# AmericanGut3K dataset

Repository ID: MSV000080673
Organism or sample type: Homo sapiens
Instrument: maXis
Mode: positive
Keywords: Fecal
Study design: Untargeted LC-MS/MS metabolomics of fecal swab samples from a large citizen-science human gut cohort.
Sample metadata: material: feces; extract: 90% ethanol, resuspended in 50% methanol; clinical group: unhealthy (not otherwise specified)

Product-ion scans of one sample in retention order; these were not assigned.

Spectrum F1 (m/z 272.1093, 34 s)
84.0804:10 109.0507:8 118.0642:10 127.0358:14 144.0942:8 177.1047:10 201.1263:9 209.0865:13 217.1072:9 253.1142:8 255.0944:8 256.1561:8 261.0139:10 272.1114:100

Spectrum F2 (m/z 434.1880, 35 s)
137.0529:6 151.0880:11 159.0606:6 169.0968:10 183.1443:6 201.0692:10 235.0607:6 239.1901:6 257.1935:6 266.0960:8 374.1719:7 392.1785:9 432.2070:8 434.1878:100

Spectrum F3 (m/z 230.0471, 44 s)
114.0653:26 118.0892:10 124.1149:7 126.0518:8 138.0367:5 147.1153:7 155.0011:5 155.1099:5 184.0469:13 196.0071:6 214.1108:6 215.0295:6 216.0948:5 230.0475:100

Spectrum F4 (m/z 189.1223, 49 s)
86.0971:32 87.0428:5 96.0832:4 132.1007:49 133.1051:13 140.0679:4 142.0363:4 142.9998:4 143.0703:4 143.1173:100 171.1192:9 187.0246:5 187.0956:6 189.1213:52

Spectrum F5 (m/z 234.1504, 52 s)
86.0958:52 124.1150:14 132.1026:100 148.0785:18 180.0719:16 187.1445:50 192.0278:15 210.0564:20 210.1098:14 213.0788:15 215.1406:31 219.0515:15 224.1238:19 225.1208:15

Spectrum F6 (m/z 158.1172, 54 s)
84.0821:6 93.0734:7 95.0872:24 102.0837:11 112.0100:6 112.1128:100 113.1194:11 116.9747:6 117.9635:7 128.9515:10 140.0258:6 140.0833:6 155.0383:8 158.1156:85

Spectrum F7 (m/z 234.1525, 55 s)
86.0975:75 88.9863:13 100.9890:12 132.1021:57 187.1444:100 188.1530:17 189.1000:21 192.0653:12 193.0410:14 197.1247:13 199.9616:13 211.0555:13 215.1394:39 224.0407:14

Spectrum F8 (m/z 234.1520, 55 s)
86.0947:25 95.0146:17 110.0729:20 130.0404:18 131.0159:17 132.1004:63 138.0558:19 146.0273:18 164.0208:21 187.1421:100 197.1267:28 215.1414:51 217.1558:18 219.1072:17

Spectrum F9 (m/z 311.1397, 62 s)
116.0697:26 129.0559:10 154.0507:9 181.0772:10 213.0990:10 222.0491:10 231.9892:10 233.1539:17 247.1406:10 258.0419:10 282.1964:13 285.0672:9 294.1518:9 311.1353:100

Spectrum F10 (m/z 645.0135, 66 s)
143.1209:24 248.9128:21 319.0471:29 337.0927:21 355.3977:22 362.9823:23 379.1492:32 422.9479:29 439.9474:36 469.1587:25 509.1531:26 524.0984:21 610.7094:27 645.0176:100

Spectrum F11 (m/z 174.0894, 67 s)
85.0628:17 89.1022:11 104.0092:12 114.0884:6 122.0188:7 132.0038:11 135.0852:12 143.0585:16 146.0338:11 148.0319:12 156.1364:84 157.1358:11 174.0907:100

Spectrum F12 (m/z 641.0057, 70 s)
136.0730:29 175.0310:38 175.1223:29 279.0824:45 279.9973:29 286.0492:38 287.0813:29 288.9310:27 461.1214:35 474.7227:35 527.0453:35 602.0150:100 610.9572:44 638.2999:38

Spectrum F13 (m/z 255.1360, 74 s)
84.0802:11 132.0856:10 148.0758:10 148.1112:92 149.1111:9 164.1080:13 175.1227:100 176.1063:22 219.1112:14 220.1158:9 237.0910:9 237.1238:57 238.1292:12 255.1344:52

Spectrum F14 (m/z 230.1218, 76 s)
86.0965:100 87.0989:10 97.0869:5 141.1064:4 148.0858:5 156.0808:4 184.1984:5 188.9383:6 188.9603:4 199.0636:4 213.1077:4 215.0950:25 228.0575:6 230.1183:46

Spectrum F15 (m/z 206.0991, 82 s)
118.0635:11 124.0369:3 132.0818:12 143.0771:3 145.0873:2 146.0597:44 158.9815:2 159.0882:7 170.0549:2 174.1053:2 175.0230:3 188.0705:100 189.0734:14 206.1015:5

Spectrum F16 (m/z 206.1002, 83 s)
81.0713:2 112.0896:2 118.0667:5 131.9503:2 132.0827:7 142.0649:7 143.0732:5 144.0822:11 146.0593:39 147.0632:3 159.0914:3 170.0585:6 188.0701:100 189.0714:11

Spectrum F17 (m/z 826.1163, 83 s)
186.0969:17 188.0697:15 205.0965:23 243.1214:12 250.8897:11 309.0650:12 351.9646:12 360.9312:12 478.0001:12 509.3426:14 622.0331:100 622.9868:14 623.0297:15 672.0948:12

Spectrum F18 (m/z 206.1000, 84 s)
115.0549:4 116.0565:3 117.0704:4 118.0660:14 132.0819:5 143.0707:3 144.0820:14 146.0611:31 159.0910:5 160.0746:5 160.0983:4 170.0598:6 188.0713:100 189.0741:20

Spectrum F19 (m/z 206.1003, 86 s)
117.0592:2 118.0654:19 142.0655:4 143.0720:5 144.0797:16 146.0599:45 159.0937:9 170.0603:4 188.0702:100 189.0741:11

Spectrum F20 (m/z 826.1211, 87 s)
146.0576:6 188.0700:24 205.0947:24 207.0646:5 247.1244:7 290.9286:6 369.9521:6 393.9618:7 433.4979:7 540.0109:17 572.1783:7 607.1057:7 622.0319:100 623.0358:20

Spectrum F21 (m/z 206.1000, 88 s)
117.0620:3 118.0639:14 130.0643:5 132.0803:4 142.0642:3 144.0807:15 146.0599:49 147.0638:4 159.0928:14 160.0897:3 170.0611:2 188.0709:100 189.0745:16 190.0796:2

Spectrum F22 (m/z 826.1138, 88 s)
163.0003:4 188.0745:17 189.0744:6 205.0960:20 329.9509:6 352.9445:5 393.9665:5 406.4835:6 517.1500:5 532.8182:5 540.0070:11 622.0302:100 623.0298:10 686.2628:5

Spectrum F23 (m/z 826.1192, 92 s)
146.0615:22 188.0734:30 205.0996:17 331.9641:9 477.9800:8 540.0066:13 558.0294:10 621.9603:10 622.0273:100 622.5019:7 623.0239:10 623.0546:9 634.6326:7 774.5146:7

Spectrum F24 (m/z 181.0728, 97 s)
113.9623:8 120.0698:11 120.9789:5 122.0689:7 124.0504:6 131.9724:5 138.9631:5 140.0022:4 141.9603:10 146.0749:7 158.9709:15 167.0493:8 179.0936:7 181.0709:100

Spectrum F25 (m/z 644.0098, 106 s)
199.1078:12 205.0232:10 206.0772:9 228.0265:9 376.1368:9 393.0825:9 438.9542:11 525.1586:10 617.0560:9 640.9947:9 641.1718:11 641.5020:10 642.3104:9 644.0068:100

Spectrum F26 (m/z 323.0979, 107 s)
81.0705:12 161.1116:23 163.0282:16 163.0985:13 175.1227:14 189.0384:12 195.0946:14 207.0588:26 231.1083:18 234.1226:14 277.0966:100 306.1441:12 311.0922:15 321.1488:28

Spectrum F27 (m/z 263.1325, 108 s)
84.0807:11 86.0948:5 116.0711:5 120.0892:5 132.0855:4 153.0502:4 181.0238:4 219.0695:6 221.1067:4 242.7820:4 253.0239:4 261.1292:100 261.1941:5 263.1360:34

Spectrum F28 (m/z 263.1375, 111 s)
86.0939:4 102.0613:3 130.0646:2 132.0825:3 159.0904:3 169.0765:4 181.0306:2 217.0453:4 221.9082:2 252.1293:2 253.1475:3 255.1389:5 261.1316:100 263.1366:35

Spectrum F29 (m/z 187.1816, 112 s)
80.8933:6 85.0668:4 86.0976:25 94.0666:6 129.1010:11 134.0620:5 153.0029:4 154.0266:6 159.1520:4 167.0966:4 170.1115:4 170.1524:13 180.0414:3 187.1792:100

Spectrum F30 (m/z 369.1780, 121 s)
86.0940:12 116.0692:100 127.0885:22 155.0812:38 173.0891:31 182.0791:18 190.0346:13 197.0922:65 206.1105:12 269.1915:12 293.2113:13 367.1686:16 367.2833:17 369.1727:31

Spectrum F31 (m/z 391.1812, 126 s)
129.1013:13 133.0889:13 153.0347:15 159.0901:14 187.0975:13 230.1371:26 307.1711:24 331.1631:58 332.1689:26 355.1891:22 356.1561:16 372.1647:13 373.1634:35 391.1852:100

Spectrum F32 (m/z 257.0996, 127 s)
76.0888:5 84.0452:5 124.0882:6 148.0719:6 163.1004:5 180.0825:6 191.1166:9 209.0993:5 213.0801:5 215.2441:6 228.1194:5 228.1602:6 246.8195:5 257.0994:100

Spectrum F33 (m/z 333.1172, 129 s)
122.0595:8 133.0833:12 142.0894:13 158.0915:13 217.1321:8 235.0597:8 241.1176:12 256.0648:9 275.1158:9 289.0894:11 315.1455:9 316.1310:18 331.1383:8 333.1159:100

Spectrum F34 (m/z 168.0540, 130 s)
80.0504:6 84.9570:16 114.9713:9 118.9996:6 124.0318:9 131.0004:5 132.9572:5 138.0313:7 139.0528:17 146.0416:8 147.0406:14 148.0595:8 154.0443:6 168.0547:100

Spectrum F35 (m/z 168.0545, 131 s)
84.9586:8 100.0268:5 110.0703:4 113.0361:9 125.9866:14 126.0414:11 139.0562:17 145.0216:5 146.0389:4 148.0558:8 149.0229:5 162.9731:5 163.0261:4 168.0546:100

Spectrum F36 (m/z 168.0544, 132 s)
84.9611:6 102.9666:4 117.0439:5 122.0860:4 126.0462:14 132.0448:4 135.0320:4 139.0512:28 141.9892:4 147.0396:4 151.0936:7 157.0038:4 164.0177:5 168.0541:100

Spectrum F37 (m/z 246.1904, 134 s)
86.0968:100 87.1021:5 122.0793:2 130.0886:3 132.1034:11 137.0224:4 161.0772:2 183.0527:2 185.0888:2 199.1777:5 209.0884:2 213.0915:2 229.0630:2 246.1889:9

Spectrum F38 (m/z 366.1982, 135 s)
120.0798:100 121.0817:19 201.0823:23 219.1468:88 229.0616:21 233.1672:19 247.1432:61 248.1495:22 277.1299:24 289.0654:19 347.1688:83 348.1830:21 364.1572:23 364.1748:34

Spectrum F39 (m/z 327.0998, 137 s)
84.0800:8 86.0961:11 116.0719:22 126.0568:13 133.0901:7 184.0423:82 185.1617:6 187.1039:7 213.1596:7 298.1402:8 311.1343:9 317.1306:7 325.1750:9 327.0992:100

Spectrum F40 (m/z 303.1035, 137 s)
86.0968:24 123.0409:20 130.0537:14 151.0461:20 157.1313:21 170.0933:14 185.1299:22 187.1058:13 231.0876:14 283.1081:15 284.1328:16 286.1143:29 301.2048:13 303.1074:100

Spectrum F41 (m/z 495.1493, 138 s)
137.0705:5 139.0374:7 147.0772:5 184.0586:5 195.0634:7 205.0901:5 281.1344:5 281.1595:5 366.2094:5 375.1850:7 376.1956:7 421.3258:6 493.1992:6 495.1486:100

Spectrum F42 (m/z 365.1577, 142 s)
305.1570:14 306.1616:3 363.1627:100 365.1620:11

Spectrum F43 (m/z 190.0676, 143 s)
105.0720:5 126.0452:15 130.0897:5 135.0472:4 139.0492:17 146.0451:6 148.0584:5 149.9738:5 152.0581:4 161.0666:55 162.0672:10 169.0512:4 177.0354:6 190.0675:100

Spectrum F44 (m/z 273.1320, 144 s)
81.0357:8 84.0814:9 95.0632:6 135.0800:6 156.0766:10 186.1621:6 204.0681:8 209.1280:10 211.1016:7 212.1403:9 215.0958:11 255.1837:7 270.0526:8 273.1316:100

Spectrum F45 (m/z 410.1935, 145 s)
86.0974:61 136.0769:49 139.0413:30 141.1020:44 182.0803:83 201.1271:92 228.1311:58 229.1116:75 249.1543:31 324.1972:100 365.1488:45 372.2115:36 391.1942:46 408.2372:47

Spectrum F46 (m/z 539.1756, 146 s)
231.0919:4 237.1393:5 265.1627:5 419.2205:5 420.2331:6 431.2030:6 437.2291:13 438.1091:4 439.2480:7 463.1628:4 467.1744:5 536.2679:6 537.1434:6 539.1765:100

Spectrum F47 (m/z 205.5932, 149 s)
120.0836:8 124.9916:6 126.0431:18 139.0517:38 145.0180:9 148.0577:15 161.0647:84 163.0278:40 164.0340:7 181.0386:8 183.0778:100 187.0283:6 189.0428:30 196.0849:8

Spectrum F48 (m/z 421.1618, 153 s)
116.0688:5 123.0428:4 130.0892:3 133.0654:10 184.0447:5 217.0513:5 230.1210:5 325.1021:4 337.1035:5 363.1658:13 385.1252:4 403.1528:5 419.1870:4 421.1669:100

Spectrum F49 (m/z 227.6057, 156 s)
117.0376:7 126.0465:6 139.0518:17 145.0172:31 161.0648:85 163.0279:19 174.0716:11 181.0374:10 183.0785:65 189.0457:37 205.0903:100 205.1258:6 206.0941:12 207.0556:59

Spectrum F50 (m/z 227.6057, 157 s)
100.9906:7 126.0439:12 139.0511:21 145.0177:33 161.0655:45 163.0267:24 174.0725:8 181.0390:18 183.0784:57 189.0442:34 196.0862:7 205.0910:100 206.0935:8 207.0548:50

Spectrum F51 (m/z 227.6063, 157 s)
126.0444:8 139.0497:22 145.0161:37 161.0638:57 163.0292:19 174.0726:8 183.0771:45 187.0281:7 189.0432:39 205.0399:6 205.0908:100 207.0549:23 221.0697:6 223.0285:6

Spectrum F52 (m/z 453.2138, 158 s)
393.2099:12 451.2150:100 453.2171:8

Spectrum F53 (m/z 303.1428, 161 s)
86.0968:55 132.1031:21 143.0977:9 143.1192:48 144.1451:10 160.0734:12 171.1149:27 189.1226:19 214.0840:10 238.1169:9 239.0025:19 241.0414:10 243.0731:10 303.1434:100

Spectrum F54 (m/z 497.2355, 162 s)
384.2227:2 385.2097:3 495.2415:100 497.2357:87

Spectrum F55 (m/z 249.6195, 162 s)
139.0529:13 145.0179:32 161.0654:32 163.0285:29 174.0719:12 183.0787:24 187.0281:7 189.0414:32 196.0863:6 205.0915:47 206.0920:6 207.0545:39 227.1052:100 233.0696:51

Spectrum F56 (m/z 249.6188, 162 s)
89.0591:9 139.0507:11 145.0169:31 161.0648:45 163.0275:21 174.0731:13 183.0777:34 189.0440:36 190.0479:7 196.0850:8 205.0900:45 207.0553:47 227.1040:100 233.0690:30

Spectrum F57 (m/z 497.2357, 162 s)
86.0963:3 385.2095:2 437.2312:2 495.2410:100 497.2357:57

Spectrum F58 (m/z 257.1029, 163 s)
114.0910:26 138.0321:14 147.0383:38 160.0473:40 161.0690:23 163.0289:12 182.0559:47 204.0720:37 205.0208:14 206.0150:17 227.1046:18 235.0875:20 239.1493:35 257.1047:100

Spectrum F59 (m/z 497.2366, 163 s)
437.2367:9 495.2415:100 497.2370:21

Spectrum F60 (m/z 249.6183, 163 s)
89.0586:9 139.0536:8 145.0175:26 161.0649:48 163.0277:29 174.0743:8 183.0769:15 189.0437:43 196.0809:9 205.0916:40 207.0541:56 227.1059:100 228.1020:12 233.0687:62

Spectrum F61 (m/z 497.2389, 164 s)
437.2355:11 438.2388:3 495.2416:100 497.2403:9

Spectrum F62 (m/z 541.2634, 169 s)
481.2622:6 539.2681:100 541.2646:32

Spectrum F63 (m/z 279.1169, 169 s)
86.0972:79 119.0221:12 120.0808:100 147.0405:32 160.0479:29 163.0282:16 168.0526:15 175.0914:12 182.0570:19 183.0848:17 188.0520:12 204.0782:19 226.0826:13 279.1181:41

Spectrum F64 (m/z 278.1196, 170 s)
120.0789:19 136.0792:10 139.0370:12 159.0502:17 161.0668:16 169.1423:9 174.0829:12 205.0944:13 225.0849:13 233.0700:12 239.1515:11 262.1916:9 269.1089:11 278.1216:100

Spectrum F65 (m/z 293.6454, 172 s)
89.0614:18 145.0160:23 161.0640:27 163.0267:29 183.0797:18 189.0424:38 196.0838:17 207.0541:58 227.1030:23 233.0687:49 249.1171:35 251.0805:40 271.1314:100 277.0951:52

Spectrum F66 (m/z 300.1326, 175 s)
91.0509:12 116.0708:15 156.1158:7 159.0429:11 166.0981:11 175.1046:8 222.0232:8 223.1028:9 239.1221:10 247.0728:8 249.0981:14 249.1204:14 279.0825:9 300.1350:100

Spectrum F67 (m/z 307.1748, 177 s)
89.0608:100 90.0633:14 122.0605:18 133.0840:96 144.0782:96 164.0710:25 166.0904:54 177.1114:34 182.0782:20 188.1044:20 193.0644:17 232.1292:17 262.1429:15 305.1647:15

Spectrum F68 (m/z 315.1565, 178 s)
89.0593:5 145.0178:4 161.0652:2 163.0282:2 189.0437:6 205.0886:2 207.0534:7 218.0988:3 233.0696:6 240.1131:2 251.0806:5 277.0973:6 293.1423:11 315.1569:100

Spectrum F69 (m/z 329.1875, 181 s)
89.0595:100 90.0631:6 133.0850:68 134.0903:8 144.0775:28 155.1022:4 166.0908:36 177.1120:25 178.1186:5 188.1023:33 210.1147:8 221.1387:10 222.1404:4 283.1750:7

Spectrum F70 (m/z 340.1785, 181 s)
89.0598:7 133.0887:2 144.0791:1 145.0201:1 188.1014:1 199.0905:1 207.0526:1 316.1587:2 329.6936:1 337.1697:1 337.6687:2 338.1732:8 338.6725:3 340.1786:100

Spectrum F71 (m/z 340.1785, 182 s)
89.0589:1 120.0471:1 133.0858:4 144.0783:2 166.0857:1 228.1217:1 232.1305:1 259.0805:1 277.0997:1 329.6864:1 337.6724:3 338.1737:6 338.6769:2 340.1792:100

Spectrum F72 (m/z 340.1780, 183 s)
89.0601:6 133.0874:1 164.0692:1 165.0733:3 166.0894:3 177.1185:2 182.0791:3 183.0899:1 188.0757:2 188.1057:2 221.1078:2 281.0805:2 338.1712:3 340.1781:100

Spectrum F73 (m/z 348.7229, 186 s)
80.0539:10 89.0600:100 102.0678:10 133.0854:78 144.0770:9 146.0955:10 147.0424:10 155.0989:21 166.0905:10 177.1126:42 199.1264:10 221.1374:14 340.2100:12 347.1862:16

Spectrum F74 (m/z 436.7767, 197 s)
87.0453:12 89.0598:85 133.0865:100 144.0754:16 155.0990:16 166.0892:20 177.1115:63 188.1030:12 199.1261:35 210.1162:14 221.1375:31 265.1644:11 428.2628:11 435.2224:53

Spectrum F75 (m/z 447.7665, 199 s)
89.0599:100 90.0629:13 133.0852:89 144.0784:19 166.0917:24 177.1123:27 188.1027:37 210.1171:14 221.1376:17 232.1276:15 254.1419:17 428.2642:31 439.2554:50 439.7572:17

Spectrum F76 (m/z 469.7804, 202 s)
89.0605:43 133.0862:38 144.0749:10 166.0891:18 168.0781:18 177.1112:31 182.0917:41 188.1047:23 210.1199:9 301.1659:13 347.1715:100 450.2843:11 461.2659:26 461.7695:13

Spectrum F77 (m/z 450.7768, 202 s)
87.0448:15 89.0598:98 102.0666:19 111.0737:11 124.0811:24 133.0865:100 146.0948:17 155.0992:27 177.1124:68 197.1332:8 199.1273:28 221.1363:16 243.1507:8 449.2763:8

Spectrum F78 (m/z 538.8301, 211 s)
80.0563:10 87.0454:10 89.0603:60 102.0666:12 124.0818:15 133.0853:100 155.0997:22 166.0908:7 168.1105:7 177.1130:52 199.1261:26 221.1391:23 243.1488:9 265.1644:14

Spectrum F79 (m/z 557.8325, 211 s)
80.0553:15 89.0587:100 133.0850:89 144.0765:24 177.1111:54 221.1422:35 232.1280:16 546.8440:58 547.3383:17 547.8385:18 549.3232:30 549.8206:34 555.3483:16 557.8275:72

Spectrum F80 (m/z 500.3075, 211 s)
119.0866:10 133.0819:26 166.0876:11 180.1026:10 201.1124:100 202.1148:16 215.1485:10 225.9919:9 259.1164:9 300.1501:9 303.1710:14 483.2796:19 498.2329:14 500.3039:24

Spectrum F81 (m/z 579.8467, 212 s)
89.0604:100 133.0845:81 166.0861:17 177.1118:52 221.1382:28 232.1295:19 568.8534:42 569.3566:34 571.3351:66 571.8340:51 572.3301:18 577.3665:31 577.8735:24 579.8459:89

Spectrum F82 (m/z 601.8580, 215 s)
87.0432:16 89.0602:76 133.0867:84 144.0775:19 177.1108:27 221.1403:16 232.1282:15 590.8646:32 591.3708:19 593.3470:55 593.8493:38 594.3446:18 599.3833:27 601.8594:100

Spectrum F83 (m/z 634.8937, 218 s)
89.0605:80 131.0719:13 133.0862:100 134.0903:18 166.0922:14 177.1122:45 221.1402:24 232.1319:15 243.1494:18 252.1672:19 508.2068:24 633.2884:34 633.3396:60 634.8915:22

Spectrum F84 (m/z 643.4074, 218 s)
80.0552:14 89.0599:83 133.0847:100 144.0742:33 166.0900:17 177.1123:65 178.1112:15 219.1246:14 303.1697:13 634.9004:58 635.4036:56 635.9001:16 637.3765:43 643.4060:63

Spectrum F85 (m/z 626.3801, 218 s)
87.0448:5 89.0606:16 102.0689:6 133.0848:15 177.1109:10 180.1026:5 199.1247:9 393.9702:6 478.9881:5 541.0172:8 559.0182:6 622.0266:7 623.0323:100 624.0344:32

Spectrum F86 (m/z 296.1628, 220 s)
81.0623:14 110.0617:18 124.0740:100 125.0850:79 126.0876:17 136.0768:26 209.1102:19 211.1255:35 225.1407:22 226.1496:17 239.1533:16 285.1551:15 287.1507:18 296.1635:68

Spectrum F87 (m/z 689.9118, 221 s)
89.0607:61 131.0702:19 133.0847:96 144.0757:30 177.1105:25 180.1014:16 221.1383:30 678.9165:31 679.4207:22 681.3926:38 687.4355:92 687.9410:38 688.2805:15 689.9094:100

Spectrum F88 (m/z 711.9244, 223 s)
89.0608:67 133.0851:100 134.0886:17 144.0786:36 175.0967:24 177.1126:60 221.1395:23 281.1036:19 301.1502:21 700.9430:45 701.4335:32 709.4482:67 709.9541:31 711.9185:83

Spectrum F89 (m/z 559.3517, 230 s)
89.0599:8 133.0854:8 177.1118:6 197.1163:5 215.1277:100 216.1320:13 259.1542:16 303.1803:13 347.2026:4 523.3112:21 524.3150:7 541.3228:16 557.3082:5 559.3510:13

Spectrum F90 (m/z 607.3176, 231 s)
89.0605:3 124.0764:5 164.0681:3 180.1020:100 181.1040:14 182.0828:5 255.1465:3 301.1560:16 303.1709:68 304.1759:10 317.1500:3 482.2291:10 604.3386:3 604.3809:5

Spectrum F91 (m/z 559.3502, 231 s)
89.0589:16 133.0851:25 146.0955:7 166.0914:13 177.1129:12 215.1276:100 216.1332:12 221.1361:9 259.1535:12 303.1824:16 523.3087:15 541.3191:25 542.3299:6 559.3531:16
